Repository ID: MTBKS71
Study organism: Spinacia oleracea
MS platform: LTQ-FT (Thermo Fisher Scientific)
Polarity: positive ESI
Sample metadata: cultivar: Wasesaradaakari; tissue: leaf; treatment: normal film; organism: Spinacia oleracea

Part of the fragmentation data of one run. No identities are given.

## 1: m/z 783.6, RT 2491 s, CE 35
Peak m/z: 766.3 764.7 723.3 708.9 652.4 642.5 641.7 523.3 522.4 519.3 505.4 504.4 502.2 501.4 500.5 409.1 355.7 341.8
Intensity: 10 5 6 10 31 61 100 7 17 7 14 51 10 10 46 7 30 9

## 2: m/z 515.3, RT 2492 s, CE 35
Peak m/z: 497.3 496.2 471.0 434.2 423.2 385.5 377.4 369.2 359.5 347.3 303.3 260.2 247.2 243.4 213.2 200.1
Intensity: 100 15 16 72 59 21 28 17 22 20 13 12 19 24 22 20

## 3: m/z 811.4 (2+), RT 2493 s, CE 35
Peak m/z: 1222.4 1221.5 1165.5 1164.4 1066.4 1065.4 994.4 793.5 788.1 736.9 736.2 727.7 723.0 722.4 680.5 679.7 667.0 666.1
Intensity: 12 17 20 29 8 13 8 8 29 100 68 9 20 8 73 55 6 34

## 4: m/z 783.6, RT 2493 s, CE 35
Peak m/z: 723.2 708.4 642.4 641.4 600.2 599.2 526.3 522.4 521.7 519.2 518.4 504.4 501.4 500.3 445.9 355.4 341.7
Intensity: 13 3 16 100 4 7 5 12 5 5 23 41 7 34 4 7 3

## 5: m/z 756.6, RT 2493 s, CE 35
Peak m/z: 738.5 712.3 697.2 667.3 650.8 623.0 615.5 571.2 545.2 543.4 500.4 499.8 496.3 478.2 419.1 413.5 349.0 277.2
Intensity: 18 6 10 7 3 9 17 11 6 11 75 10 100 29 7 14 4 4

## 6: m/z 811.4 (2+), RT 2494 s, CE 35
Peak m/z: 1222.5 1221.5 1165.5 1164.5 1066.5 1065.4 994.5 794.0 793.2 788.2 737.5 736.7 723.4 722.7 681.0 680.1 666.9 666.1
Intensity: 9 10 15 18 5 8 6 7 6 13 15 100 5 18 13 66 7 21

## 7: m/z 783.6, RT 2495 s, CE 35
Peak m/z: 724.6 723.4 708.8 699.7 653.7 642.5 641.3 599.5 570.4 522.4 504.4 502.3 501.1 500.3 440.1 356.3 355.3 226.1
Intensity: 25 42 12 7 8 37 100 12 12 40 58 7 14 82 17 7 49 11

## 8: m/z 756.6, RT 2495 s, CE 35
Peak m/z: 739.7 738.3 724.3 615.4 577.6 573.4 558.6 544.5 522.2 518.3 500.4 496.4 494.2 478.3 337.3 313.5
Intensity: 19 5 9 4 6 15 31 10 11 29 100 58 21 43 10 7

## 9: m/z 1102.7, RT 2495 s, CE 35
Peak m/z: 1084.6 1044.5 1043.6 989.4 971.4 893.4 892.6 666.2 665.2 648.4 647.3 608.3 607.2 504.2 487.3 486.2 485.3 339.2
Intensity: 45 20 9 10 9 7 7 100 86 32 23 10 10 6 7 19 16 9

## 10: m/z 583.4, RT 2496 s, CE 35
Peak m/z: 565.3 491.3 477.4 425.2 399.3 385.3 377.3 375.3 247.2 235.1 221.2 209.3
Intensity: 13 100 4 11 7 6 4 3 4 4 14 4

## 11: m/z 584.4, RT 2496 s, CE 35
Peak m/z: 566.5 565.4 492.4 491.3 478.5 477.4 426.5 425.3 399.4 385.3 378.3 377.3 247.3 235.2 222.2 221.1 209.1 207.2
Intensity: 16 28 87 100 6 9 8 15 10 9 6 11 7 8 6 24 8 7

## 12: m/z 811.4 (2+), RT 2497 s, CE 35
Peak m/z: 1222.5 1221.4 1166.5 1165.5 1164.5 1066.4 1065.4 994.4 793.6 788.0 737.0 736.3 727.7 722.6 680.5 679.7 667.0 666.1
Intensity: 14 13 9 21 24 9 13 7 12 20 100 60 8 25 67 47 6 30

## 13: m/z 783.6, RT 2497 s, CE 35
Peak m/z: 760.6 723.6 722.3 708.9 700.2 642.5 641.4 630.3 559.0 522.1 519.2 518.3 505.4 504.3 501.3 500.3 477.3 356.4
Intensity: 12 42 11 8 8 73 100 7 10 19 7 23 25 42 34 25 10 11

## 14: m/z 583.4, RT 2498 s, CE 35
Peak m/z: 565.4 491.3 477.3 425.3 399.4 385.4 377.3 364.3 275.2 247.1 221.2 209.3 207.2
Intensity: 12 100 4 12 8 5 4 3 3 3 14 4 3

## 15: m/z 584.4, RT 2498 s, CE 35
Peak m/z: 566.4 565.4 492.4 491.3 477.4 426.3 425.2 399.4 385.3 377.3 375.2 364.2 261.3 235.2 221.2 209.2 207.2 203.3
Intensity: 10 23 35 100 6 4 13 8 7 7 4 4 4 5 18 5 5 4

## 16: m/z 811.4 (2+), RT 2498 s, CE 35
Peak m/z: 1222.4 1221.5 1166.5 1165.4 1164.4 1066.4 1065.4 793.1 788.1 737.4 736.6 727.6 723.5 722.6 680.9 680.1 666.6 665.8
Intensity: 11 9 7 18 17 5 8 7 16 22 100 6 5 18 18 70 19 8

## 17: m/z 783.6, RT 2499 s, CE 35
Peak m/z: 724.8 723.4 690.4 642.6 641.4 600.3 599.4 558.7 522.4 519.0 518.2 504.3 503.3 500.3 496.3 356.5 355.6 341.0
Intensity: 9 33 14 67 100 22 13 11 65 27 23 27 11 57 13 11 15 10

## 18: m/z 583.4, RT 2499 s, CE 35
Peak m/z: 565.4 491.4 477.4 425.3 399.4 385.3 377.2 221.2 209.2
Intensity: 11 100 4 10 8 5 5 14 3

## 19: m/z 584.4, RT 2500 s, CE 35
Peak m/z: 566.4 565.3 547.4 492.3 491.3 477.3 425.3 399.2 385.2 377.3 375.3 364.3 247.2 235.2 221.2 209.2 207.2 175.3
Intensity: 15 23 6 45 100 8 16 10 10 9 4 4 7 5 20 6 5 5

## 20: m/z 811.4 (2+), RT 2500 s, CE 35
Peak m/z: 1222.5 1221.5 1165.5 1164.5 1066.5 1065.4 994.4 793.1 788.5 787.8 737.4 736.6 728.1 722.6 680.9 680.0 666.6 665.8
Intensity: 7 11 15 15 7 10 6 8 14 5 24 100 7 23 15 66 16 15

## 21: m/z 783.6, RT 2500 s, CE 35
Peak m/z: 765.7 760.3 724.4 708.8 642.6 641.7 578.5 523.2 522.3 519.3 518.1 505.4 504.0 501.4 500.2 444.8 386.1 355.5
Intensity: 17 17 19 16 43 100 15 21 27 17 17 16 20 32 45 12 21 52

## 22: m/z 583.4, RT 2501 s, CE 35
Peak m/z: 565.4 491.4 477.4 425.3 399.2 385.3 377.2 247.2 221.1 207.2
Intensity: 12 100 4 10 9 5 3 3 13 3

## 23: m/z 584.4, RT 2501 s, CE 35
Peak m/z: 566.4 565.4 547.4 492.3 491.3 477.3 426.2 425.2 399.3 385.3 377.3 275.3 261.4 247.1 235.1 221.3 209.2 207.3
Intensity: 11 26 4 37 100 8 5 14 8 7 8 4 4 5 4 21 6 4

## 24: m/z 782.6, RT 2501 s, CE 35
Peak m/z: 723.4 722.5 699.0 641.5 599.5 522.1 518.4 504.3 500.4 355.2
Intensity: 14 9 4 100 4 6 5 11 12 15

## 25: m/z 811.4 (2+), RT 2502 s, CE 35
Peak m/z: 1222.5 1221.5 1166.5 1165.5 1164.4 1066.4 1065.4 793.6 788.1 737.4 736.6 727.7 723.4 722.6 681.0 680.1 666.5 665.8
Intensity: 9 10 4 16 19 6 9 7 18 23 100 5 4 19 14 70 17 12

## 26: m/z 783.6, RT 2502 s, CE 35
Peak m/z: 740.2 724.4 723.5 708.9 686.9 643.0 642.3 641.4 523.7 522.2 519.5 518.2 505.4 504.2 501.4 500.2 446.2 355.5
Intensity: 12 12 14 6 8 9 100 51 9 13 6 22 10 25 11 24 11 28

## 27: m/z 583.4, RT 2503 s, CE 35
Peak m/z: 565.5 491.4 477.4 425.4 399.3 385.3 377.3 375.4 247.2 221.2 209.2
Intensity: 11 100 4 10 8 6 3 3 4 11 4

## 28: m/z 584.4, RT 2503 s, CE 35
Peak m/z: 566.3 565.4 547.3 492.3 491.3 477.4 426.3 425.3 399.3 385.3 377.2 364.4 249.3 235.2 223.2 221.2 209.2 207.2
Intensity: 10 22 4 43 100 5 4 11 8 8 9 4 4 4 4 18 6 4

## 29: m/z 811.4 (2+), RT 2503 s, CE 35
Peak m/z: 1222.5 1221.4 1165.5 1164.5 1066.4 1065.4 994.3 793.3 788.5 787.8 737.5 736.6 727.6 723.5 722.6 680.4 679.7 666.0
Intensity: 9 9 15 20 6 9 5 10 13 8 18 100 8 5 20 46 38 26

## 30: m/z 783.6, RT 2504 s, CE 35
Peak m/z: 723.3 709.0 708.3 651.4 642.5 641.5 640.5 600.2 599.5 523.4 519.4 518.2 505.3 504.3 502.2 500.3 355.4 303.3
Intensity: 19 6 19 5 8 100 10 10 8 9 14 12 7 37 9 24 20 5

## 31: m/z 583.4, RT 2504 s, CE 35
Peak m/z: 565.4 491.3 477.3 425.4 399.3 385.3 377.2 359.3 247.3 221.2 209.3
Intensity: 12 100 5 10 7 6 4 3 3 12 5

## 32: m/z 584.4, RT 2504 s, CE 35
Peak m/z: 566.3 565.3 492.4 491.3 477.3 426.4 425.3 400.3 399.3 385.3 377.2 375.3 247.2 221.2 209.1 207.2 203.2 195.2
Intensity: 13 25 68 100 8 5 12 5 7 9 7 6 6 20 9 6 5 5

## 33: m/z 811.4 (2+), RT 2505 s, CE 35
Peak m/z: 1222.5 1221.5 1166.5 1165.5 1164.4 1066.4 1065.3 994.4 793.1 788.1 737.4 736.6 727.7 722.7 680.9 680.1 666.9 666.0
Intensity: 10 10 5 15 18 6 8 6 5 19 17 100 6 16 15 63 5 19

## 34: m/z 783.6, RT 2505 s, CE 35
Peak m/z: 737.0 724.5 723.5 652.5 642.7 642.0 600.5 523.4 522.2 518.4 505.5 504.7 503.8 501.4 500.3 470.5 356.3 343.3
Intensity: 11 15 13 8 100 66 10 30 17 10 8 17 5 14 8 14 11 7

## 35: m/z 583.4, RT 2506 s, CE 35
Peak m/z: 565.3 491.3 477.3 425.2 399.3 385.3 377.4 247.2 221.1 209.1 207.2
Intensity: 11 100 5 12 9 5 3 4 13 5 3

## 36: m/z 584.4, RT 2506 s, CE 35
Peak m/z: 566.3 565.4 492.3 491.3 477.3 426.3 425.2 399.4 385.2 377.3 287.4 261.2 247.4 235.3 223.2 221.1 209.2 207.2
Intensity: 15 29 53 100 7 5 12 9 8 10 4 5 7 4 4 20 6 6

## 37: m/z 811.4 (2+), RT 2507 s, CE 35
Peak m/z: 1222.5 1221.5 1165.5 1164.5 1066.4 1065.4 994.4 794.0 793.2 788.1 737.4 736.6 727.5 722.7 680.4 679.7 667.0 666.1
Intensity: 10 10 15 16 4 8 4 5 9 16 15 100 6 21 40 28 5 21

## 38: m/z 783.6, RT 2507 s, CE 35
Peak m/z: 724.5 723.4 709.3 708.2 694.7 652.1 642.5 641.3 574.5 526.1 522.4 519.4 505.4 504.5 501.5 500.4 356.4 355.3
Intensity: 20 14 5 5 5 16 100 6 4 5 5 4 18 11 8 25 8 12

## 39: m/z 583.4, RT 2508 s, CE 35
Peak m/z: 565.4 491.3 477.3 425.4 399.4 385.3 377.3 221.2
Intensity: 12 100 5 10 10 4 4 11

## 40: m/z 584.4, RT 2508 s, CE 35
Peak m/z: 566.4 565.3 492.3 491.3 477.3 430.3 425.3 399.3 385.2 377.3 375.4 364.2 249.3 247.2 223.2 221.2 209.1 207.3
Intensity: 13 25 37 100 7 4 13 6 6 8 4 4 4 5 4 18 5 5

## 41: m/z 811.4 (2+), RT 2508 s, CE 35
Peak m/z: 1222.5 1221.5 1166.5 1165.5 1164.5 1066.5 1065.4 793.6 788.9 788.1 737.4 736.6 727.7 722.6 680.5 679.8 666.8 666.1
Intensity: 10 10 5 16 15 7 8 8 6 16 21 100 6 17 43 33 4 17

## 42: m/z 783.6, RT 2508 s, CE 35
Peak m/z: 724.3 723.5 708.8 707.9 685.3 655.4 642.5 641.4 600.5 523.2 522.1 518.5 505.3 504.4 500.3 449.1 421.0 355.2
Intensity: 9 31 4 17 20 4 97 100 15 23 40 44 27 23 75 15 4 13

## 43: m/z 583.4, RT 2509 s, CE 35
Peak m/z: 565.4 491.4 477.4 425.4 399.3 385.3 377.2 364.3 221.2 209.3 207.2
Intensity: 17 100 7 12 8 5 5 4 13 5 4

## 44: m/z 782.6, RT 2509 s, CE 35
Peak m/z: 723.3 722.4 651.8 642.0 641.3 599.4 522.6 504.5 500.2 453.3 355.3
Intensity: 4 5 4 6 100 8 6 9 3 3 24

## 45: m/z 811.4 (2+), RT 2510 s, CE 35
Peak m/z: 1222.5 1221.5 1165.5 1164.5 1066.4 1065.3 793.2 789.0 788.1 737.4 736.6 727.7 723.5 722.7 680.5 679.7 666.9 666.0
Intensity: 12 9 18 17 7 9 6 5 13 21 100 6 8 18 52 35 6 24

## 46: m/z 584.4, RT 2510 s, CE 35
Peak m/z: 566.4 565.4 492.3 491.3 477.2 426.4 425.3 400.3 399.2 385.3 377.3 375.3 357.3 247.2 235.2 221.2 209.1 207.1
Intensity: 20 29 73 100 7 8 13 8 8 7 10 5 5 6 7 19 8 8

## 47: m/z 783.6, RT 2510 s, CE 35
Peak m/z: 751.2 723.7 723.0 708.6 652.0 642.5 641.3 573.0 558.8 522.3 519.8 518.4 505.3 504.2 501.4 500.3 356.3 355.3
Intensity: 12 19 9 31 9 79 100 12 17 29 9 28 10 57 26 39 11 18

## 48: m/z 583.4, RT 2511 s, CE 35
Peak m/z: 565.4 547.4 491.4 477.4 425.3 399.4 385.3 377.2 375.2 275.4 247.3 221.1 209.2
Intensity: 14 4 100 4 8 8 4 4 4 3 4 15 4

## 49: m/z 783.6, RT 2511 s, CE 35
Peak m/z: 642.5 641.2 558.7 522.5 505.4 504.4 501.1 500.3 356.4 355.4
Intensity: 100 9 10 7 4 14 7 15 4 8

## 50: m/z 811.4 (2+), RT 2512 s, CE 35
Peak m/z: 1222.5 1221.5 1166.4 1165.5 1164.5 1066.4 1065.4 793.6 788.9 788.1 737.4 736.6 727.9 722.7 680.5 679.8 666.5 665.8
Intensity: 10 8 6 17 20 7 6 8 5 15 18 100 7 16 56 24 14 11

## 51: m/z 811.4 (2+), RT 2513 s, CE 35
Peak m/z: 1222.5 1221.5 1166.6 1165.5 1164.4 1066.5 1065.4 793.0 788.5 787.7 737.5 736.6 727.8 722.6 680.5 679.8 667.0 666.1
Intensity: 10 10 5 16 20 6 11 7 13 6 15 100 9 18 38 37 5 24

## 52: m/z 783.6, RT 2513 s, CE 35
Peak m/z: 724.4 723.5 722.2 686.4 652.6 642.6 641.9 634.4 601.6 599.3 522.1 518.2 505.2 504.4 501.5 500.4 356.4 355.3
Intensity: 15 24 11 12 17 72 100 12 10 30 14 37 19 62 10 28 16 39

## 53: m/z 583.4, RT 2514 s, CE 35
Peak m/z: 565.4 491.3 477.3 425.4 399.4 385.3 377.3 375.3 364.4 287.2 261.2 249.3 247.2 223.2 221.2 209.1 207.3 195.3
Intensity: 17 100 6 11 9 6 6 4 4 3 4 4 4 4 17 6 4 4

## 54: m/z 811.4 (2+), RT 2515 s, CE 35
Peak m/z: 1222.5 1221.4 1166.4 1165.5 1164.4 1066.5 1065.4 994.4 793.5 788.1 737.4 736.6 727.7 722.6 680.5 679.8 667.0 666.1
Intensity: 8 10 6 17 19 6 8 4 9 15 16 100 6 20 38 38 4 26

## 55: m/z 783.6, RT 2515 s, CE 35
Peak m/z: 765.6 751.3 723.5 709.1 642.5 641.5 599.4 558.9 522.4 518.1 505.5 504.4 501.4 356.4 355.2 326.1 269.8 241.1
Intensity: 9 4 7 26 100 10 5 5 6 8 13 7 9 9 18 5 5 7

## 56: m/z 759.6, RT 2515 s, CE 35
Peak m/z: 743.1 742.0 741.3 735.2 682.4 618.5 617.4 558.7 281.2
Intensity: 6 4 100 4 17 49 90 3 3

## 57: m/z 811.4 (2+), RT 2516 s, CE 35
Peak m/z: 1222.5 1221.5 1166.6 1165.5 1164.5 1066.3 1065.2 793.1 788.1 737.0 736.3 728.0 723.5 722.5 680.9 680.0 666.5 665.8
Intensity: 15 11 6 26 30 9 13 8 26 100 67 9 8 24 18 90 21 19

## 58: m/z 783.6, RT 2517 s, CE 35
Peak m/z: 747.1 642.5 641.4 628.3 582.0 560.1 523.4 522.2 519.4 518.4 505.3 504.3 501.4 500.3 491.2 472.1 356.4 355.3
Intensity: 4 100 27 7 6 8 10 8 5 7 18 20 13 9 6 5 18 16

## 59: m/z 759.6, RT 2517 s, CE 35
Peak m/z: 741.5 740.8 719.1 682.4 618.5 617.5 616.8 600.3 576.7 558.4 517.6 511.6 499.4 497.6 351.4 281.1
Intensity: 100 5 6 14 68 46 8 3 5 6 4 4 6 3 3 5

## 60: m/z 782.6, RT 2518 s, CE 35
Peak m/z: 723.6 722.9 721.9 708.2 641.4 599.5 522.4 518.1 504.4 500.3 355.5
Intensity: 8 8 4 4 100 10 6 4 14 18 12

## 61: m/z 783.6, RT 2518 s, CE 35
Peak m/z: 765.2 724.4 723.3 642.4 641.3 638.4 600.5 599.6 558.5 523.4 522.3 520.1 519.3 518.2 505.3 504.4 397.3 356.5
Intensity: 8 15 9 100 14 13 18 7 16 8 15 14 16 15 20 8 15 9

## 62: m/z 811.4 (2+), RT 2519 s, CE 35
Peak m/z: 1222.5 1221.5 1166.6 1165.5 1164.4 1066.5 1065.4 994.4 793.5 788.1 737.5 736.6 727.7 723.4 722.6 680.4 679.7 666.1
Intensity: 9 11 6 17 20 6 10 5 8 16 17 100 7 5 17 46 32 25

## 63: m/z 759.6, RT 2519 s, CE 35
Peak m/z: 741.5 682.3 618.6 617.4 603.7 496.4 479.3 443.3
Intensity: 100 12 41 77 4 4 3 3

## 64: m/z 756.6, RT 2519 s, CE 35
Peak m/z: 739.2 720.5 697.3 615.7 573.6 572.9 545.6 522.5 520.2 500.3 496.6 478.3 309.3 308.1 288.2
Intensity: 8 21 37 21 50 67 35 33 27 96 100 52 56 12 14

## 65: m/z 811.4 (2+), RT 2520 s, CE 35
Peak m/z: 1222.6 1221.5 1165.5 1164.5 1066.4 1065.4 793.2 789.0 788.1 737.4 736.5 723.0 722.3 681.0 680.3 679.7 666.5 665.8
Intensity: 7 11 17 21 7 10 7 6 17 21 100 16 8 14 40 32 14 14

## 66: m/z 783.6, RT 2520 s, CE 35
Peak m/z: 751.1 724.4 723.6 708.2 654.2 651.7 642.4 641.3 627.3 599.3 523.3 522.3 519.4 518.4 504.2 502.5 501.2 500.3
Intensity: 12 10 26 14 6 10 11 100 6 16 10 40 6 9 38 8 11 24

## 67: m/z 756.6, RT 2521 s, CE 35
Peak m/z: 710.8 707.9 697.1 624.3 615.5 614.6 585.5 573.5 521.4 518.1 504.3 500.3 496.4 478.4 387.3 329.3 291.5 239.5
Intensity: 10 13 14 17 40 17 16 9 18 19 15 92 100 23 7 6 8 7

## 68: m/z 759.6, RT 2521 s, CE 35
Peak m/z: 741.4 682.3 618.5 617.4 592.3 503.4 502.5 497.5 458.1 420.3
Intensity: 100 9 80 33 5 7 7 3 3 6

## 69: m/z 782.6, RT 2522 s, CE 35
Peak m/z: 765.0 723.4 722.6 719.2 708.1 641.5 599.3 598.5 504.3 502.4 500.3 357.1 355.4 269.1
Intensity: 4 17 9 4 3 100 6 5 19 6 17 3 24 4

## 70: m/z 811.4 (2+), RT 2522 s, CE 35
Peak m/z: 1222.4 1221.5 1166.5 1165.5 1164.5 1066.4 1065.4 793.2 788.0 737.5 736.6 727.7 723.0 722.3 680.5 679.8 666.4 665.8
Intensity: 10 9 5 15 19 6 10 9 16 19 100 8 11 11 48 32 15 14

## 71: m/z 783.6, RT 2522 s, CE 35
Peak m/z: 723.2 709.1 684.6 659.9 642.5 641.3 600.5 556.1 553.8 523.2 522.2 518.1 505.3 504.4 501.2 500.3 370.5 355.4
Intensity: 39 15 12 7 100 44 11 10 16 12 59 7 25 30 8 33 7 25

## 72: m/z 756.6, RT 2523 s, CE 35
Peak m/z: 738.0 658.6 652.1 615.6 587.6 573.4 501.4 500.4 499.0 496.2 478.4 471.1 455.6 441.2 397.4 377.0 365.0 244.1
Intensity: 16 23 30 9 9 7 15 100 24 57 99 14 12 8 19 14 14 11

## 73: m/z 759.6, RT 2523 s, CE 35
Peak m/z: 741.5 740.8 734.3 682.4 643.4 618.5 617.4 576.5 496.4 282.1 281.3
Intensity: 100 11 3 14 5 62 83 7 3 3 4

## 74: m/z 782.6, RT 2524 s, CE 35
Peak m/z: 723.2 708.3 641.3 598.3 522.5 518.4 504.5 500.2 355.3 339.4 268.4
Intensity: 11 4 100 4 5 3 4 8 27 3 5
